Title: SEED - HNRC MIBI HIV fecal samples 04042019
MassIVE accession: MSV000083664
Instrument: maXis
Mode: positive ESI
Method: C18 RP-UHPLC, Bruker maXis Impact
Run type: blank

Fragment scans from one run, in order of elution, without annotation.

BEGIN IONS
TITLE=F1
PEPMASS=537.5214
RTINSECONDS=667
89.0586 8
121.0615 9
133.0855 8
165.0861 5
177.1052 5
226.8912 5
233.1813 5
234.1897 7
277.2093 4
281.2873 23
282.2726 100
283.2774 15
299.2972 33
300.3047 4
END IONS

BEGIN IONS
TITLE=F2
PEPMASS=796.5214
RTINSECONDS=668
89.0572 28
133.0831 91
175.0923 15
177.1084 34
233.1845 51
234.1870 18
235.1289 13
259.1982 13
277.2102 92
278.2136 20
321.2345 22
779.4955 34
780.5010 16
796.5228 100
END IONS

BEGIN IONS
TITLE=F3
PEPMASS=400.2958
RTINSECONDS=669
89.0575 13
97.0639 5
103.0530 9
121.0618 100
133.0825 27
147.0771 12
149.0948 5
165.0879 50
166.0900 6
177.1089 6
209.1147 6
233.1857 33
271.1483 33
277.2063 16
END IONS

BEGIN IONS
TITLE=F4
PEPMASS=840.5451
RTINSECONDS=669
89.0576 29
133.0833 79
147.0777 15
165.0890 15
175.0886 13
177.1071 44
191.1031 17
221.1333 16
233.1851 49
277.2096 100
278.2102 19
823.5206 30
824.5311 21
840.5470 95
END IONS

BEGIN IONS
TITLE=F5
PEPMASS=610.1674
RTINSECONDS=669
73.0436 12
147.0606 9
149.0385 23
221.0829 16
239.0869 36
266.9944 18
281.0401 15
285.0016 25
299.0553 43
355.0636 100
356.0622 25
357.0580 18
401.9735 11
418.9825 12
END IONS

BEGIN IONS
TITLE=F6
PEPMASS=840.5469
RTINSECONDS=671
89.0577 22
131.0669 14
133.0833 63
165.0876 16
175.0921 14
177.1081 29
221.1352 11
233.1832 33
234.1887 12
265.1597 11
277.2084 78
303.2217 12
823.5192 20
840.5472 100
END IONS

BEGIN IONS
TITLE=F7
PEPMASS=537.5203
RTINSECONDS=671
133.0838 12
136.0782 5
165.0874 9
177.1054 12
235.1938 11
277.2107 8
278.2080 5
281.2914 20
282.2712 100
283.2770 15
299.2970 22
405.2286 5
517.3386 5
537.5190 5
END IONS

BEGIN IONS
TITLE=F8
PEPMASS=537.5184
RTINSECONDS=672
89.0596 4
133.0824 13
166.0903 6
177.1073 6
233.1851 6
234.1945 7
278.2126 9
279.2171 5
281.2878 20
282.2715 100
283.2766 29
299.2992 30
405.2251 4
537.5244 7
END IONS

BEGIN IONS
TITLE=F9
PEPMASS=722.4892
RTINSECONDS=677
183.9914 35
188.9474 28
289.9962 45
291.9925 56
292.9533 30
293.9906 25
294.9517 57
342.9973 45
344.9960 95
345.9571 42
346.9939 77
347.9535 100
348.9901 24
349.9497 71
END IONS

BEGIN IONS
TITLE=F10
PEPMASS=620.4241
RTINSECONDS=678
89.0583 52
121.0632 26
133.0833 90
165.0873 41
177.1086 36
233.1855 85
234.1887 21
277.2118 100
278.2138 23
477.9824 31
539.9948 73
558.0052 21
603.3965 28
620.4241 29
END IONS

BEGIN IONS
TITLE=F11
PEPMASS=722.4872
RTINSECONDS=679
186.9504 21
289.9968 31
291.9933 40
292.9547 22
293.9893 28
294.9524 42
296.9488 22
342.9978 38
344.9953 80
345.9562 46
346.9928 50
347.9542 100
349.9510 72
685.4193 43
END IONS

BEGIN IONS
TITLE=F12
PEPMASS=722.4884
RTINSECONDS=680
188.9477 29
289.9973 38
291.9928 56
292.9572 33
293.9907 27
294.9525 58
342.9988 46
344.9958 73
345.9580 50
346.9938 49
347.9538 100
349.9518 89
351.9499 31
685.4236 67
END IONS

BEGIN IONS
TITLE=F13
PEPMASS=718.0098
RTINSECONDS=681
179.0375 21
181.9955 26
183.9929 34
287.9998 31
289.9976 62
291.9942 39
340.0410 41
341.0027 36
342.0394 27
342.9991 100
344.9959 88
345.9573 30
346.9934 30
347.9544 37
END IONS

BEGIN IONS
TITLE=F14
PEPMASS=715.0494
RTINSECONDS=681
177.0399 26
179.0378 36
181.9952 24
285.0408 42
287.0397 32
287.9994 44
289.9977 58
338.0435 55
340.0402 64
341.0013 52
342.0385 30
342.9995 100
344.9956 48
713.4314 35
END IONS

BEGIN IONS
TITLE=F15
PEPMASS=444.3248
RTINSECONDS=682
89.0585 26
121.0628 100
133.0838 59
147.0780 27
149.0942 14
165.0878 89
166.0910 17
177.1101 13
209.1151 24
233.1845 68
234.1874 13
277.2115 45
315.1740 67
316.1792 15
END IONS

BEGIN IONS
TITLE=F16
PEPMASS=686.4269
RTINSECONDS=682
133.0835 2
359.0244 2
441.2129 3
498.2611 3
559.5046 3
610.3910 5
625.3865 5
627.3830 2
665.4487 4
666.4533 4
683.3671 2
686.4279 100
END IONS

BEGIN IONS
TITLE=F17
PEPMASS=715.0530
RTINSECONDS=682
177.0405 27
179.0378 27
181.9957 29
285.0419 38
287.0401 30
288.0006 48
289.9978 69
338.0448 54
340.0412 58
341.0022 66
342.0396 30
342.9994 100
344.9967 60
713.4325 42
END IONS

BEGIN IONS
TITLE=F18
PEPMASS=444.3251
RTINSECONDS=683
89.0590 37
121.0628 100
122.0668 18
133.0837 48
147.0786 21
163.1093 9
165.0880 67
177.1091 12
209.1152 28
233.1879 71
277.2122 58
278.2171 10
315.1753 94
316.1792 20
END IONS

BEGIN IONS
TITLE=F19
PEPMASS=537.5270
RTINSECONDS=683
281.2914 19
282.2751 100
283.2776 23
299.3013 21
300.3028 4
537.5268 3
END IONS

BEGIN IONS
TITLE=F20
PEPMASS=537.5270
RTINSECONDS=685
281.2908 16
282.2752 100
283.2783 20
299.3004 20
300.3037 5
537.5273 3
END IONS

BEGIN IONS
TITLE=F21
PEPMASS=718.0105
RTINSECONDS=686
181.9965 26
183.9932 24
288.0017 30
289.9981 69
291.9948 46
292.9556 20
294.9534 23
340.0419 27
341.0029 33
343.0009 100
344.9974 79
345.9578 47
346.9939 30
347.9545 49
END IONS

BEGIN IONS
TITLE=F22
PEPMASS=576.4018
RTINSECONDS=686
89.0586 46
121.0633 40
133.0844 72
147.0780 28
165.0885 50
177.1093 35
209.1144 16
233.1865 98
234.1910 16
277.2125 100
278.2141 18
447.2513 21
559.3766 30
576.4009 17
END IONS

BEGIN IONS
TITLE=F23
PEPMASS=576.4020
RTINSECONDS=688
89.0587 42
121.0630 36
133.0839 74
147.0792 20
165.0888 44
177.1100 33
209.1150 18
233.1870 93
234.1902 17
277.2116 100
278.2178 19
447.2514 20
559.3763 33
576.3994 14
END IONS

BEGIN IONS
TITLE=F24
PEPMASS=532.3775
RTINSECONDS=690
89.0586 53
121.0634 57
133.0845 78
147.0793 28
165.0893 54
177.1100 25
209.1146 17
233.1872 100
234.1913 15
277.2131 90
278.2162 22
282.2763 48
403.2282 31
515.3521 24
END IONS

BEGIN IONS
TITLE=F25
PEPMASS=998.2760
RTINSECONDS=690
223.0612 14
285.0067 11
297.0788 13
299.0578 30
355.0653 100
356.0662 31
357.0611 16
359.0251 34
371.0956 62
372.0968 24
373.0917 12
429.0829 41
430.0833 15
445.1142 23
END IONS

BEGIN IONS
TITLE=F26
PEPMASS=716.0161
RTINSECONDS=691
181.9969 29
183.9932 28
288.0018 40
289.9984 59
291.9955 31
338.0464 32
340.0425 26
341.0046 54
343.0013 100
344.9981 67
345.9596 38
347.9566 30
713.4350 57
714.4370 28
END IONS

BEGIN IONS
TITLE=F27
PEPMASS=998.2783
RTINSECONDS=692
223.0618 16
281.0473 11
299.0580 29
341.0132 11
355.0660 100
356.0680 32
357.0649 17
359.0249 31
371.0970 54
372.0984 16
373.0917 12
429.0851 40
430.0843 17
445.1153 21
END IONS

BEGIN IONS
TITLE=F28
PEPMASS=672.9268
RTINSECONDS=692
119.0844 2
191.9067 3
244.9102 4
294.9536 3
299.9118 3
323.1439 2
349.9513 3
352.9060 3
559.5093 4
615.5712 2
669.4107 100
670.3433 5
670.4137 72
671.4156 19
END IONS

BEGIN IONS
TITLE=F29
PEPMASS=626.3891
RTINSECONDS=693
223.0620 10
266.9957 5
285.0069 7
299.0572 5
355.0654 20
356.0627 6
357.0661 4
541.0045 9
541.9962 3
559.0134 6
622.0264 5
623.0242 100
624.0317 20
626.3914 64
END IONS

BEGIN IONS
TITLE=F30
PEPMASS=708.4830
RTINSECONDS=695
89.0587 49
121.0643 18
133.0850 100
147.0800 17
165.0889 34
177.1109 54
209.1162 17
233.1876 77
277.2134 99
278.2157 24
336.0484 26
338.0461 28
691.4567 46
708.4819 74
END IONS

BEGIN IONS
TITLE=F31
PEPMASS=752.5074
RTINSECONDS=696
89.0587 33
131.0692 14
133.0846 100
165.0888 20
175.0938 19
177.1100 50
233.1878 66
259.2029 23
277.2127 100
278.2184 19
321.2407 21
735.4812 35
736.4814 16
752.5066 93
END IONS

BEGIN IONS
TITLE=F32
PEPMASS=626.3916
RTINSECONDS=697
133.0830 5
223.0608 9
225.0391 6
285.0091 8
299.0605 5
355.0658 27
356.0690 8
359.0266 6
371.0972 5
476.9935 4
540.9996 12
623.0256 100
624.0275 26
626.3903 83
END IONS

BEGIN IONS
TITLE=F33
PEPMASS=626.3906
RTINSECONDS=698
223.0602 7
285.0081 7
299.0592 11
355.0673 14
356.0646 7
359.0225 3
478.9825 4
540.0072 3
541.0029 5
542.0038 4
559.0175 4
623.0256 100
624.0314 30
626.3887 67
END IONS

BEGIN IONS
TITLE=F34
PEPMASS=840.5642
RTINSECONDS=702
89.0590 26
133.0841 87
165.0912 18
177.1109 45
191.1041 18
233.1874 51
277.2129 79
278.2167 25
409.7429 20
412.7094 23
467.7020 26
823.5325 36
824.5443 18
840.5602 100
END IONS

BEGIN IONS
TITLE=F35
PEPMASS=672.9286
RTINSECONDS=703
188.9475 4
244.9116 3
246.9074 5
249.8647 3
297.9135 4
299.9100 5
316.1807 4
350.9129 3
352.9183 5
478.2778 3
615.5735 5
669.4139 100
670.4163 88
671.4235 26
END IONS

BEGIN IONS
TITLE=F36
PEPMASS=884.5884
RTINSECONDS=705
89.0589 32
131.0697 10
133.0849 52
165.0883 14
175.0924 13
177.1113 23
233.1870 21
277.2129 45
278.2201 16
321.2373 15
485.2937 11
867.5614 17
868.5688 16
884.5842 100
END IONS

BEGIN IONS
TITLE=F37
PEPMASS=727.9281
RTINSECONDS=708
246.9076 20
297.9128 23
299.9114 47
301.9075 23
304.8683 18
347.9594 22
349.9563 49
350.9175 34
351.9529 33
352.9134 100
354.9117 75
355.8738 36
356.9086 23
357.8684 46
END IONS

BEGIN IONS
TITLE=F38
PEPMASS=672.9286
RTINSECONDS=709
188.9499 4
191.9100 4
244.9129 5
246.9100 4
249.8656 3
297.9097 4
299.9140 5
301.9099 3
350.9215 4
352.9147 4
437.1972 4
669.4146 100
670.4176 76
671.4213 27
END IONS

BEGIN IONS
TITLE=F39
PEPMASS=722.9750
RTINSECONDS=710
186.9526 24
188.9498 22
292.9593 22
294.9564 50
296.9538 32
297.9144 29
299.9109 30
344.9989 26
345.9625 29
347.9596 100
349.9557 80
350.9172 54
351.9535 23
352.9160 61
END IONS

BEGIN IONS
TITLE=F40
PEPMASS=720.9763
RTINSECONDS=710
186.9538 21
291.9974 20
292.9591 27
294.9568 44
296.9535 22
297.9135 20
343.0053 31
345.0014 32
345.9621 43
346.9977 21
347.9586 100
349.9557 62
350.9161 36
352.9133 25
END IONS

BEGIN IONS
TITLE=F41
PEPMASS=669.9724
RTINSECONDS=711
133.0836 47
177.1108 100
186.9515 31
233.1855 69
239.9537 33
241.9526 57
246.9084 34
277.2127 37
297.9091 31
345.9677 37
349.9610 36
456.7675 45
493.3153 57
622.0249 56
END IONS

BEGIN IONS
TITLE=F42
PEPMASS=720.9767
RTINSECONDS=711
186.9534 22
290.0005 24
291.9997 18
292.9603 28
294.9562 44
296.9534 21
343.0047 27
345.0005 39
345.9623 51
346.9983 21
347.9594 100
349.9567 65
350.9170 36
352.9151 25
END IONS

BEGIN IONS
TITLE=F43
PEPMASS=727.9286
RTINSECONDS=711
244.9127 21
246.9090 30
299.9125 51
301.9087 36
304.8673 22
347.9589 23
349.9560 36
350.9172 43
351.9546 33
352.9142 100
354.9118 76
355.8727 33
356.9091 27
357.8705 41
END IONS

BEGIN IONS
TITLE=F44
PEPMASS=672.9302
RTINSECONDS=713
133.0842 3
191.9121 3
296.9567 4
297.9162 3
299.9085 4
301.9105 5
302.8739 3
316.1865 3
349.9550 3
351.9572 6
352.9144 6
669.4146 100
670.4195 72
671.4246 15
END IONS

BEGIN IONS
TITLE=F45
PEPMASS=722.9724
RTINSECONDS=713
188.9518 20
292.9590 20
294.9562 47
296.9543 29
297.9154 30
299.9122 30
345.9623 35
346.9963 20
347.9593 100
349.9560 77
350.9178 62
351.9536 24
352.9146 61
354.9122 23
END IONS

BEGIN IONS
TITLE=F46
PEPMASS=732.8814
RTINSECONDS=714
251.8637 30
301.9098 26
302.8697 22
304.8664 43
306.8645 32
352.9156 29
354.9122 55
355.8736 28
356.9094 39
357.8698 100
359.8680 82
360.8271 26
361.8638 27
362.8246 41
END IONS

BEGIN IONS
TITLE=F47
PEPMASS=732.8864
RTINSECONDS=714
251.8645 24
301.9090 25
302.8706 23
304.8679 45
306.8646 35
352.9152 30
354.9126 62
355.8724 39
356.9084 43
357.8700 100
359.8672 89
360.8298 23
361.8655 31
362.8251 48
END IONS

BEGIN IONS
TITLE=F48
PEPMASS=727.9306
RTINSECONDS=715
246.9083 23
296.9541 21
297.9139 26
299.9132 47
301.9093 25
302.8701 23
347.9601 21
349.9579 36
350.9164 34
351.9531 27
352.9157 100
354.9120 78
355.8736 36
357.8682 38
END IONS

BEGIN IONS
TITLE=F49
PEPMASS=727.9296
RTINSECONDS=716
244.9125 26
246.9090 28
299.9120 53
301.9095 39
302.8712 36
304.8676 35
349.9570 43
350.9189 35
351.9522 30
352.9150 100
354.9126 93
355.8740 51
356.9105 31
357.8699 56
END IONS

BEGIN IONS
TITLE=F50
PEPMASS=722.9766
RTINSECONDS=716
188.9508 21
292.9593 23
294.9565 44
296.9537 30
297.9146 32
299.9116 29
345.0019 21
345.9620 35
347.9601 100
349.9571 82
350.9190 47
351.9543 27
352.9158 73
354.9119 20
END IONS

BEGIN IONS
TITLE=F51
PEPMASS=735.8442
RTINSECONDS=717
251.8637 30
254.8231 19
256.8205 19
304.8686 43
306.8659 43
307.8271 18
309.8231 35
357.8690 59
359.8671 100
360.8291 42
361.8635 37
362.8262 70
364.8235 46
415.8288 22
END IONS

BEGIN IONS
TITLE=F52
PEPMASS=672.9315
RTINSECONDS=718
191.9095 3
208.9424 3
244.9139 4
246.9127 4
296.9559 4
297.9173 7
316.1885 5
347.9577 3
352.9169 7
354.9054 4
437.1902 4
669.4158 100
670.4216 58
671.4183 22
END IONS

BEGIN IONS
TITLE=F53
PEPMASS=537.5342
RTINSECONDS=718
133.0860 12
166.0944 4
233.1877 5
234.1909 6
278.2178 5
279.2221 4
281.2966 11
282.2779 100
283.2847 18
299.3040 14
316.1885 5
326.7349 4
517.3701 4
537.5397 6
END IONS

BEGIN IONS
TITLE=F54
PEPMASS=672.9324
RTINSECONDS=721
133.0853 4
137.0520 3
177.1156 3
196.8646 3
258.8177 3
297.9149 3
299.9118 5
316.1869 4
352.9124 5
435.2199 4
669.4168 100
670.4195 84
671.3181 3
671.4232 28
END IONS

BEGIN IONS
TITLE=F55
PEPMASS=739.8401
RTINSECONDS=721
256.8199 36
309.8238 40
311.8213 33
312.7821 46
314.7789 51
359.8689 35
361.8641 31
362.8277 96
364.8236 100
365.7840 61
366.8208 40
367.7820 97
369.7816 42
420.7843 41
END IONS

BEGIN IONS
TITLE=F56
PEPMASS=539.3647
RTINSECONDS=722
281.2966 3
282.2791 19
283.2817 6
299.3043 4
537.3381 100
END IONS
